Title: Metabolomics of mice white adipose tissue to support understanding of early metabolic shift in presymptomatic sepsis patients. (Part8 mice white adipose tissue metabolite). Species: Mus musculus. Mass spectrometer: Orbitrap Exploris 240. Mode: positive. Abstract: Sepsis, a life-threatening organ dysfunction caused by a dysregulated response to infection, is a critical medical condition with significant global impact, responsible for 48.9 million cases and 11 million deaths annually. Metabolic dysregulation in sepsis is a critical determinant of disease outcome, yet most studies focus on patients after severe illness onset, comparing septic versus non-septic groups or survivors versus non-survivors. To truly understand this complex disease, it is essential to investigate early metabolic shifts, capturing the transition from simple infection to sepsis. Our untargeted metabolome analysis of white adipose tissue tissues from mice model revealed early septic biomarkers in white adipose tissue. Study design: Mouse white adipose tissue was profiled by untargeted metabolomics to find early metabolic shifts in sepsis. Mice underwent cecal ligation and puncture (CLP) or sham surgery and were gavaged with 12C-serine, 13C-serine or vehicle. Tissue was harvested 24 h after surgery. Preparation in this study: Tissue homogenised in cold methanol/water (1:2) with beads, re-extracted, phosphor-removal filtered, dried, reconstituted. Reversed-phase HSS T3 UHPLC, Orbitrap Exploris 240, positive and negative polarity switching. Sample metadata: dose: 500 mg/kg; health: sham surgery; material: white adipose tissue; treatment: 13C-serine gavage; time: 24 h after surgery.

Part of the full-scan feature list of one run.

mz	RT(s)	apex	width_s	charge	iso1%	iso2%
379.198	349	4.7e5	3	-	-	-
104.053	349	3.6e5	3	-	-	-
309.156	349	2.3e5	3	-	-	-
509.262	349	2.3e5	3	-	-	-
271.109	349	1.7e5	3	-	-	-
631.955	349	1.7e5	3	-	-	-
265.122	350	9.5e5	3	-	-	-
206.139	350	6.4e5	4	-	-	-
136.076	350	5.4e5	3	-	-	-
218.079	350	3.3e5	3	-	-	-
350.173	350	3.2e5	3	-	-	-
436.219	350	3.0e5	3	-	-	-
430.278	350	2.9e5	3	-	-	-
568.833	350	2.7e5	3	2	77	-
137.060	350	2.6e5	3	-	-	-
234.178	350	2.1e5	3	-	-	-
300.192	350	1.9e5	3	-	-	-
526.263	350	1.8e5	3	2	75	-
667.361	350	1.7e5	3	2	91	-
542.337	350	1.7e5	3	3	99	-
467.348	350	1.6e5	3	-	-	-
652.605	350	1.5e5	3	2	114	-
221.170	350	7.2e5	3	2	27	-
316.169	350	6.7e5	3	-	-	-
143.118	350	6.1e5	3	-	-	-
569.084	350	4.2e5	3	-	-	-
419.240	350	3.7e5	3	3	71	-
657.357	350	2.9e5	3	-	-	-
297.145	350	2.8e5	3	-	-	-
404.193	350	2.7e5	3	-	-	-
652.855	350	2.3e5	3	-	-	-
555.277	350	2.0e5	3	-	-	-
171.113	350	1.7e5	3	-	-	-
758.108	350	1.7e5	3	3	130	-
451.230	350	1.5e5	2	-	-	-
613.059	350	1.5e5	3	-	-	-
247.129	351	4.8e5	3	-	-	-
559.284	351	3.4e5	3	1	31	-
587.357	351	2.3e5	3	-	-	-
372.215	351	2.0e5	5	-	-	-
347.206	351	1.8e5	3	-	-	-
631.332	351	1.6e5	3	-	-	-
479.259	351	1.5e5	4	-	-	-
405.271	352	9.3e5	2	-	-	-
345.213	352	7.9e5	3	-	-	-
568.809	352	7.8e5	3	2	50	-
373.256	352	5.9e5	3	-	-	-
320.164	352	4.4e5	3	-	-	-
300.155	352	4.2e5	3	-	-	-
510.241	352	3.4e5	3	-	-	-
299.189	352	3.0e5	3	-	-	-
357.237	352	2.9e5	3	-	-	-
501.271	352	2.4e5	3	-	-	-
416.287	352	2.3e5	3	-	-	-
367.195	352	2.1e5	3	-	-	-
607.330	352	2.0e5	3	2	77	-
423.236	352	1.7e5	3	-	-	-
501.314	352	1.5e5	4	-	-	-
401.287	352	1.1e6	3	1	20	-
157.133	352	9.4e5	3	-	-	-
185.128	352	4.9e5	3	-	-	-
318.148	352	3.4e5	3	-	-	-
477.771	352	3.3e5	3	-	-	-
274.175	352	2.8e5	7	-	-	-
624.305	352	2.4e5	3	2	56	-
729.763	352	2.2e5	3	-	-	-
739.544	352	2.1e5	3	-	-	-
421.266	352	2.1e5	3	-	-	-
831.861	352	2.0e5	3	-	-	-
145.086	353	1.1e6	3	-	-	-
389.701	353	4.8e5	3	2	40	-
127.075	353	4.0e5	3	-	-	-
83.085	353	3.1e5	3	-	-	-
87.044	353	2.6e5	3	-	-	-
739.655	353	2.2e5	3	-	-	-
739.432	353	1.6e5	3	3	115	-
659.823	354	1.6e6	4	2	70	-
609.643	354	1.5e6	3	3	104	-
255.132	354	1.1e6	3	-	-	-
256.850	354	7.8e5	3	3	48	-
329.206	354	6.6e5	3	-	-	-
300.217	354	6.3e5	3	-	-	-
306.145	354	5.1e5	3	-	-	-
436.742	354	4.8e5	3	2	52	-
408.230	354	4.4e5	3	2	37	-
447.210	354	4.3e5	3	-	-	-
502.298	354	3.7e5	3	-	-	-
215.139	354	3.6e5	3	-	-	-
312.192	354	2.4e5	3	-	-	-
670.814	354	1.9e5	4	2	55	-
524.955	354	1.8e5	4	3	72	-
187.144	354	1.8e5	3	-	-	-
499.251	354	1.7e5	4	-	-	-
364.719	354	5.4e5	3	2	41	-
333.192	354	3.7e5	3	-	-	-
792.049	354	3.2e5	3	-	-	-
359.229	354	3.1e5	3	-	-	-
431.237	354	3.0e5	3	-	-	-
554.760	354	2.6e5	3	-	-	-
135.102	354	2.1e5	3	-	-	-
